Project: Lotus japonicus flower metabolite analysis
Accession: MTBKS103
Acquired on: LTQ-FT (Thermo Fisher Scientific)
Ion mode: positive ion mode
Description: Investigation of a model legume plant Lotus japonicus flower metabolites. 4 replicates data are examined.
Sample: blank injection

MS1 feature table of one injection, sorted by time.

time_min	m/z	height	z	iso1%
46.17	261.131	1.4e3	-	-
46.19	327.201	1.9e3	-	-
46.23	256.175	2.0e3	-	-
46.26	250.209	2.1e3	-	-
46.28	1022.001	1.9e3	-	-
46.48	207.159	1.5e3	-	-
46.50	283.175	2.3e3	-	-
46.57	294.267	1.6e3	-	-
46.59	240.180	1.8e3	-	-
46.59	295.263	8.5e2	-	-
46.68	327.201	1.6e3	-	-
46.70	432.280	1.3e3	-	-
46.72	224.185	2.3e3	-	-
46.81	261.130	1.4e3	-	-
46.83	250.209	2.3e3	-	-
46.83	256.176	1.0e3	-	-
46.87	239.149	1.4e3	-	-
46.89	294.277	7.0e2	-	-
46.90	256.175	1.9e3	-	-
47.02	261.130	1.1e3	-	-
47.03	223.430	1.5e3	-	-
47.07	283.175	2.2e3	-	-
47.22	239.148	1.9e3	-	-
47.29	372.259	2.1e3	-	-
47.33	256.175	1.9e3	-	-
47.38	1321.983	2.3e3	-	-
47.38	1022.002	1.7e3	-	-
47.42	250.209	2.0e3	-	-
47.57	432.280	1.3e3	-	-
47.66	327.201	2.0e3	-	-
47.66	266.235	1.0e3	-	-
47.66	328.229	9.9e2	-	-
47.68	207.159	1.3e3	-	-
47.71	250.209	1.9e3	-	-
47.77	239.148	2.2e3	-	-
47.84	256.175	2.0e3	-	-
47.84	436.342	2.0e3	-	-
47.84	1022.002	1.5e3	-	-
47.90	207.159	2.3e3	-	-
47.90	223.429	1.5e3	-	-
47.95	327.201	1.3e3	-	-
48.01	261.130	1.1e3	-	-
48.03	249.209	1.6e3	-	-
48.06	240.180	1.6e3	-	-
48.14	267.235	2.2e3	-	-
48.21	1022.001	1.3e3	-	-
48.25	207.159	1.3e3	-	-
48.28	267.235	2.3e3	-	-
48.39	250.209	2.1e3	-	-
48.41	283.175	2.3e3	-	-
48.45	261.131	1.2e3	-	-
48.52	223.428	1.2e3	-	-
48.69	267.235	1.6e3	-	-
48.76	283.175	2.0e3	-	-
48.78	1022.002	1.8e3	-	-
48.82	256.175	2.0e3	-	-
48.82	249.209	1.0e3	-	-
48.85	239.148	1.6e3	-	-
48.87	240.180	1.6e3	-	-
48.97	327.201	1.9e3	-	-
48.99	223.428	1.4e3	-	-
49.02	432.280	1.5e3	-	-
49.02	239.148	1.1e3	-	-
49.09	256.175	2.0e3	-	-
49.15	283.175	2.0e3	-	-
49.17	223.431	1.8e3	-	-
49.20	207.159	9.4e2	-	-
49.29	372.259	1.8e3	-	-
49.31	1022.000	1.7e3	-	-
49.31	252.214	1.1e3	-	-
49.36	283.175	1.8e3	-	-
49.38	300.198	6.1e2	-	-
49.40	250.209	2.2e3	-	-
49.44	223.428	1.8e3	-	-
49.48	240.180	2.1e3	-	-
49.49	344.222	6.2e2	-	-
49.61	249.200	6.0e2	-	-
49.63	250.209	2.3e3	-	-
49.66	432.281	9.5e2	-	-
49.68	267.235	2.0e3	-	-
49.68	294.253	6.1e2	-	-
49.70	436.342	1.9e3	-	-
49.72	327.201	2.0e3	-	-
49.72	261.131	1.7e3	-	-
49.74	344.223	6.8e2	-	-
49.76	223.432	2.0e3	-	-
49.77	611.183	1.2e3	-	-
49.83	256.175	1.8e3	-	-
49.85	283.175	1.8e3	-	-
49.91	283.175	1.7e3	-	-
49.92	240.180	1.8e3	-	-
50.04	922.006	5.0e2	-	-
50.06	1022.001	1.4e3	-	-
50.10	1321.985	1.6e3	-	-
50.13	1221.931	3.0e2	-	-
52.05	223.424	1.5e2	-	-
55.93	223.421	1.7e2	-	-
